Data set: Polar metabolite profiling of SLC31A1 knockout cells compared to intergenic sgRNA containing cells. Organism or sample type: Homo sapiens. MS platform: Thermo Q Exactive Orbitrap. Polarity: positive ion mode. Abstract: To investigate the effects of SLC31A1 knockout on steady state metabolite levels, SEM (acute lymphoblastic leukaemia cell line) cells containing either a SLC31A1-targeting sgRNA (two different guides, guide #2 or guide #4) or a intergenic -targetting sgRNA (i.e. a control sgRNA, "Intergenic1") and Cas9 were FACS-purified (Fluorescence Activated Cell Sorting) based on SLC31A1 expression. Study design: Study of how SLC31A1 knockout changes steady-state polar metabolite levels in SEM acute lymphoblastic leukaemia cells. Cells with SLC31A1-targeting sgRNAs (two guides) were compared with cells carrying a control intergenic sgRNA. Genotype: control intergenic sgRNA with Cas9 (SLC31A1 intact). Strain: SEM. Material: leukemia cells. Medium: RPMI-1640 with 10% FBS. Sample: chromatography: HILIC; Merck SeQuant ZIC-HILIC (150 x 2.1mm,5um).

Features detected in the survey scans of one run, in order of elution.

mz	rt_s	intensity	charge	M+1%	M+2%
272.076	319	1.0e6	1	17	-
166.050	319	8.8e5	-	-	-
212.055	319	5.6e5	-	-	-
268.081	319	5.2e5	-	-	-
315.118	319	5.2e5	-	-	-
309.126	319	4.5e5	-	-	-
297.108	319	4.4e5	-	-	-
257.076	319	4.4e5	-	-	-
398.976	319	3.9e5	-	-	-
210.076	319	3.7e5	-	-	-
288.071	319	2.9e5	-	-	-
238.071	319	2.8e5	-	-	-
181.049	319	2.4e5	-	-	-
223.071	319	2.4e5	-	-	-
205.071	319	2.4e5	-	-	-
194.045	319	2.3e5	-	-	-
226.082	319	2.3e5	-	-	-
180.065	320	1.7e6	1	11	-
172.097	320	1.4e6	-	-	-
190.071	320	1.4e6	-	-	-
273.060	320	9.4e5	-	-	-
226.132	320	9.1e5	-	-	-
207.076	320	8.0e5	-	-	-
179.081	320	6.0e5	-	-	-
260.076	320	5.8e5	-	-	-
209.092	320	5.0e5	-	-	-
298.092	320	5.0e5	-	-	-
200.092	320	4.0e5	-	-	-
152.034	320	3.3e5	-	-	-
346.113	320	3.2e5	-	-	-
325.103	320	2.9e5	-	-	-
335.006	320	2.8e5	-	-	-
248.076	320	2.8e5	-	-	-
331.113	320	2.6e5	-	-	-
350.108	320	2.6e5	-	-	-
208.060	320	2.6e5	-	-	-
135.055	320	2.4e5	-	-	-
181.061	320	2.4e5	-	-	-
231.061	320	2.2e5	-	-	-
283.092	320	2.2e5	-	-	-
315.071	320	2.2e5	-	-	-
169.069	320	2.2e5	-	-	-
198.076	321	1.4e6	1	9	-
160.060	321	1.4e6	-	-	-
103.039	321	1.1e6	-	-	-
240.086	321	9.8e5	-	-	-
256.082	321	8.4e5	-	-	-
123.080	321	6.2e5	-	-	-
170.081	321	5.6e5	-	-	-
108.068	321	5.2e5	-	-	-
97.028	321	3.9e5	-	-	-
142.063	321	3.8e5	-	-	-
218.066	321	3.6e5	-	-	-
303.071	321	3.6e5	-	-	-
237.087	321	3.5e5	-	-	-
330.081	321	3.4e5	-	-	-
222.076	321	2.8e5	-	-	-
173.066	321	2.5e5	-	-	-
173.116	321	2.4e5	-	-	-
247.092	321	2.1e5	-	-	-
277.065	321	2.1e5	-	-	-
202.071	323	1.3e6	-	-	-
173.031	323	1.3e6	-	-	-
251.069	323	7.3e5	-	-	-
126.079	323	6.4e5	-	-	-
345.087	323	5.6e5	-	-	-
195.076	323	5.5e5	-	-	-
85.028	323	5.5e5	-	-	-
173.079	323	5.0e5	-	-	-
173.038	323	3.9e5	-	-	-
169.097	323	3.4e5	-	-	-
320.097	323	3.3e5	-	-	-
186.040	323	2.8e5	-	-	-
287.076	323	2.1e5	-	-	-
86.060	324	1.7e6	-	-	-
95.060	324	4.0e5	-	-	-
199.108	324	3.9e5	-	-	-
357.110	324	2.9e5	-	-	-
211.071	324	2.9e5	-	-	-
271.081	324	2.6e5	-	-	-
358.141	324	2.5e5	-	-	-
276.144	325	2.1e6	1	13	-
217.118	325	1.5e6	1	11	-
132.066	325	5.8e5	-	-	-
109.076	325	4.2e5	-	-	-
266.066	325	3.3e5	-	-	-
364.989	325	3.3e5	-	-	-
328.118	325	3.2e5	-	-	-
142.073	325	3.1e5	-	-	-
113.023	325	2.5e5	-	-	-
301.120	325	2.4e5	-	-	-
323.087	325	2.4e5	-	-	-
145.097	325	2.3e5	-	-	-
242.102	325	2.3e5	-	-	-
251.095	325	2.2e5	-	-	-
326.087	325	2.2e5	-	-	-
274.092	326	1.9e6	1	13	-
329.114	326	1.5e6	1	24	-
114.055	326	7.6e5	-	-	-
242.066	326	7.2e5	-	-	-
344.097	326	3.8e5	-	-	-
322.093	326	3.4e5	-	-	-
446.980	326	3.1e5	-	-	-
447.973	326	2.7e5	-	-	-
199.088	326	2.6e5	-	-	-
173.033	327	9.8e5	-	-	-
173.155	327	8.8e5	-	-	-
147.076	327	5.9e5	-	-	-
74.060	327	3.2e5	-	-	-
233.915	327	3.0e5	-	-	-
191.048	327	2.8e5	-	-	-
362.107	327	2.3e5	-	-	-
227.055	327	2.2e5	-	-	-
217.090	328	4.1e5	-	-	-
175.099	328	3.8e5	-	-	-
288.082	328	3.5e5	-	-	-
373.168	328	3.0e5	-	-	-
238.092	328	2.3e5	-	-	-
245.065	329	7.3e5	-	-	-
82.052	329	3.9e5	-	-	-
152.071	329	3.1e5	-	-	-
127.087	329	2.4e5	-	-	-
260.093	329	2.3e5	-	-	-
306.166	331	3.3e5	-	-	-
197.053	331	3.2e5	-	-	-
132.096	331	2.8e5	-	-	-
131.053	331	2.6e5	-	-	-
194.066	331	2.6e5	-	-	-
789.616	331	2.3e5	-	-	-
235.913	331	2.1e5	-	-	-
87.044	332	4.2e5	-	-	-
760.582	333	3.1e5	-	-	-
159.068	333	2.8e5	-	-	-
348.109	333	2.5e5	-	-	-
213.123	333	2.5e5	-	-	-
180.145	334	3.7e5	-	-	-
230.066	335	1.8e6	1	12	-
138.116	335	1.4e6	-	-	-
252.086	335	7.1e5	-	-	-
173.128	335	4.9e5	-	-	-
271.038	335	3.1e5	-	-	-
138.122	335	2.8e5	-	-	-
287.087	335	2.7e5	-	-	-
172.080	336	8.8e5	-	-	-
192.077	336	8.1e5	-	-	-
346.149	336	5.5e5	-	-	-
91.107	336	3.9e5	-	-	-
158.112	336	2.4e5	-	-	-
185.073	336	2.4e5	-	-	-
197.044	337	9.5e5	-	-	-
160.074	337	4.3e5	-	-	-
353.166	337	4.0e5	-	-	-
315.082	339	6.9e5	-	-	-
289.136	339	5.8e5	-	-	-
159.070	339	4.9e5	-	-	-
247.166	339	4.3e5	-	-	-
132.097	339	3.1e5	-	-	-
263.050	339	2.8e5	-	-	-
158.111	339	2.4e5	-	-	-
192.094	340	1.0e6	-	-	-
175.079	340	3.6e5	-	-	-
98.071	340	3.2e5	-	-	-
159.082	340	2.7e5	-	-	-
419.964	341	5.1e5	-	-	-
212.103	341	2.7e5	-	-	-
296.060	342	1.0e6	-	-	-
128.071	342	4.6e5	-	-	-
270.064	342	3.2e5	-	-	-
147.065	342	2.6e5	-	-	-
169.061	343	1.2e6	-	-	-
164.092	343	6.0e5	-	-	-
132.066	343	4.8e5	-	-	-
76.076	343	3.4e5	-	-	-
260.124	343	3.1e5	-	-	-
391.151	343	2.7e5	-	-	-
295.064	343	2.6e5	-	-	-
96.044	343	2.6e5	-	-	-
163.079	343	2.5e5	-	-	-
192.016	344	5.4e5	-	-	-
192.098	344	5.3e5	-	-	-
192.073	344	3.3e5	-	-	-
192.155	344	3.0e5	-	-	-
192.078	345	1.4e6	-	-	-
192.079	345	1.4e6	-	-	-
815.935	345	8.0e5	-	-	-
193.084	345	5.4e5	-	-	-
788.613	345	3.6e5	-	-	-
192.014	345	3.3e5	-	-	-
184.080	345	2.3e5	-	-	-
318.118	347	7.2e5	-	-	-
192.101	347	2.5e5	-	-	-
235.075	348	9.0e5	-	-	-
295.034	348	4.3e5	-	-	-
144.077	348	4.0e5	-	-	-
178.071	348	2.7e5	-	-	-
284.076	349	2.2e6	1	17	-
250.092	349	2.1e6	-	-	-
236.076	349	4.2e5	-	-	-
383.217	349	3.0e5	-	-	-
103.050	349	2.9e5	-	-	-
212.103	349	2.5e5	-	-	-
259.081	350	2.4e5	-	-	-
289.092	350	2.2e5	-	-	-
203.055	351	1.5e6	-	-	-
150.055	351	6.5e5	-	-	-
142.086	351	2.8e5	-	-	-
814.932	352	1.8e6	-	-	-
219.097	352	1.8e6	-	-	-
254.066	352	5.9e5	-	-	-
185.045	352	5.6e5	-	-	-
350.125	354	5.6e5	-	-	-
130.086	354	2.9e5	-	-	-
186.087	354	2.3e5	-	-	-
663.452	355	2.3e5	-	-	-
215.066	356	3.1e5	-	-	-
212.103	356	3.0e5	-	-	-
150.076	357	7.7e5	-	-	-
326.125	357	2.9e5	-	-	-
168.090	357	2.6e5	-	-	-
118.081	358	4.4e5	-	-	-
180.146	358	3.6e5	-	-	-
115.123	358	2.4e5	-	-	-
816.930	359	4.6e5	1	41	-
74.087	359	2.6e5	-	-	-
138.116	360	1.2e6	-	-	-
434.935	360	7.2e5	-	-	-
247.092	360	3.5e5	-	-	-
263.076	360	2.8e5	-	-	-
91.107	362	4.3e5	-	-	-
173.128	362	4.1e5	-	-	-
313.175	362	3.6e5	-	-	-
133.099	362	2.2e5	-	-	-
220.081	363	1.3e6	1	13	-
134.118	363	3.8e5	-	-	-
420.956	363	2.9e5	-	-	-
197.092	364	1.3e6	1	12	-
139.113	364	2.8e5	-	-	-
234.077	365	1.4e6	-	-	-
192.078	365	3.8e5	-	-	-
212.084	365	2.2e5	-	-	-
179.081	366	3.6e5	-	-	-
181.061	366	2.2e5	-	-	-
172.060	367	1.2e6	-	-	-
118.053	367	4.0e5	-	-	-
576.003	367	2.4e5	-	-	-
221.092	367	2.3e5	-	-	-
154.050	368	1.6e6	-	-	-
130.159	368	6.6e5	-	-	-
172.108	368	5.7e5	-	-	-
120.061	368	3.5e5	-	-	-
187.060	368	2.4e5	-	-	-
116.071	370	7.9e5	-	-	-
516.037	370	6.5e5	-	-	-
282.097	370	2.6e5	-	-	-
165.066	371	6.2e5	-	-	-
156.029	371	5.3e5	-	-	-
218.113	371	3.9e5	-	-	-
365.206	371	2.4e5	-	-	-
233.065	372	7.0e5	-	-	-
133.072	373	3.3e5	-	-	-
228.098	373	2.8e5	-	-	-
630.048	374	5.2e5	-	-	-
198.043	374	3.7e5	-	-	-
185.056	374	3.5e5	-	-	-
400.243	374	2.8e5	-	-	-
257.149	374	2.4e5	-	-	-
251.102	375	1.5e6	-	-	-
284.076	375	1.5e6	1	18	-
173.056	375	1.3e6	-	-	-
281.113	375	9.7e5	-	-	-
332.097	375	4.8e5	-	-	-
154.074	375	4.5e5	-	-	-
160.097	375	2.7e5	-	-	-
133.049	375	2.2e5	-	-	-
317.134	377	1.9e6	1	15	15
131.082	377	1.4e6	-	-	-
263.102	377	1.4e6	-	-	-
404.118	377	8.0e5	-	-	-
102.051	377	7.5e5	-	-	-
120.061	377	6.2e5	-	-	-
205.097	378	1.8e6	-	-	-
166.107	378	9.1e5	-	-	-
300.127	378	8.1e5	-	-	-
278.104	378	5.5e5	-	-	-
339.116	378	5.3e5	-	-	-
292.114	378	3.9e5	-	-	-
253.118	378	2.9e5	-	-	-
120.101	378	2.9e5	-	-	-
146.060	378	2.6e5	-	-	-
837.914	378	2.6e5	-	-	-
325.120	378	2.5e5	-	-	-
852.885	378	2.3e5	-	-	-
182.093	379	3.2e5	-	-	-
260.093	379	2.8e5	-	-	-
216.134	380	1.5e6	-	-	-
155.069	380	1.1e6	-	-	-
158.068	380	1.0e6	-	-	-
158.092	380	9.8e5	-	-	-
242.102	380	3.0e5	-	-	-
155.075	380	2.2e5	-	-	-
249.108	381	2.0e6	-	-	-
203.110	381	1.0e6	-	-	-
124.063	381	7.4e5	-	-	-
140.044	381	4.4e5	-	-	-
361.141	381	2.8e5	-	-	-
198.104	381	2.8e5	-	-	-
107.065	381	2.8e5	-	-	-
157.072	381	2.5e5	-	-	-
122.070	382	7.9e5	-	-	-
120.062	382	6.3e5	-	-	-
247.109	382	4.3e5	-	-	-
306.080	382	2.3e5	-	-	-
204.100	383	1.3e6	-	-	-
229.099	383	9.9e5	-	-	-
307.076	383	7.8e5	-	-	-
142.074	383	2.8e5	-	-	-
172.072	385	7.6e5	-	-	-
120.061	385	7.1e5	-	-	-
137.045	385	4.3e5	-	-	-
107.060	385	2.6e5	-	-	-
211.088	385	2.4e5	-	-	-
330.146	385	2.2e5	-	-	-
836.913	386	6.8e5	-	-	-
139.080	386	3.9e5	-	-	-
281.079	386	3.4e5	-	-	-
212.085	386	3.1e5	-	-	-
155.045	386	2.7e5	-	-	-
250.111	386	2.4e5	-	-	-
205.118	387	1.6e6	1	11	-
203.113	387	1.5e6	-	-	-
102.027	387	6.9e5	-	-	-
203.025	387	6.2e5	-	-	-
311.118	387	3.1e5	-	-	-
203.118	387	3.0e5	-	-	-
180.032	387	2.6e5	-	-	-
190.180	387	2.4e5	-	-	-
237.087	388	7.8e5	-	-	-
202.095	388	3.4e5	-	-	-
74.096	388	3.1e5	-	-	-
237.196	388	2.5e5	-	-	-
74.060	389	1.3e6	-	-	-
293.134	389	5.6e5	-	-	-
154.044	389	4.6e5	-	-	-
218.175	389	4.0e5	-	-	-
302.134	389	3.9e5	-	-	-
502.275	389	3.2e5	-	-	-
250.051	389	3.1e5	-	-	-
103.052	390	5.7e5	-	-	-
240.098	390	4.8e5	-	-	-
121.063	390	4.1e5	-	-	-
224.076	390	2.8e5	-	-	-
230.102	391	9.8e5	-	-	-
120.100	391	3.4e5	-	-	-
102.061	391	2.4e5	-	-	-
451.172	391	2.1e5	-	-	-
139.087	393	1.9e6	-	-	-
304.150	393	1.3e6	-	-	-
121.076	393	1.3e6	-	-	-
233.113	393	1.2e6	-	-	-
113.071	393	1.1e6	-	-	-
184.108	393	9.2e5	-	-	-
349.141	393	7.2e5	1	23	-
136.087	393	7.1e5	-	-	-
220.129	393	6.5e5	-	-	-
101.071	393	6.3e5	-	-	-
154.097	393	5.9e5	-	-	-
166.098	393	5.4e5	-	-	-
102.065	393	4.9e5	-	-	-
169.097	393	4.9e5	-	-	-
274.139	393	4.0e5	-	-	-
214.119	393	3.3e5	-	-	-
282.118	393	3.3e5	-	-	-
157.097	393	3.0e5	-	-	-
165.113	393	2.2e5	-	-	-
144.085	394	8.6e5	-	-	-
159.068	394	6.9e5	-	-	-
141.059	394	6.2e5	-	-	-
222.108	394	5.7e5	-	-	-
222.086	394	4.7e5	-	-	-
222.106	394	4.3e5	-	-	-
260.053	394	3.5e5	-	-	-
326.070	395	7.1e5	-	-	-
216.098	395	6.7e5	-	-	-
440.943	395	4.1e5	-	-	-
212.106	395	3.3e5	-	-	-
248.093	395	3.2e5	-	-	-
223.094	395	2.8e5	-	-	-
333.129	395	2.3e5	-	-	-
142.063	396	1.3e6	-	-	-
236.113	396	9.2e5	-	-	-
141.110	396	7.0e5	-	-	-
159.129	396	5.5e5	-	-	-
141.073	396	5.4e5	-	-	-
263.050	396	5.2e5	-	-	-
164.082	396	5.1e5	-	-	-
114.091	396	3.7e5	-	-	-
141.083	396	2.3e5	-	-	-
325.074	396	2.2e5	-	-	-
95.060	397	2.1e6	1	7	-
160.074	397	1.2e6	-	-	-
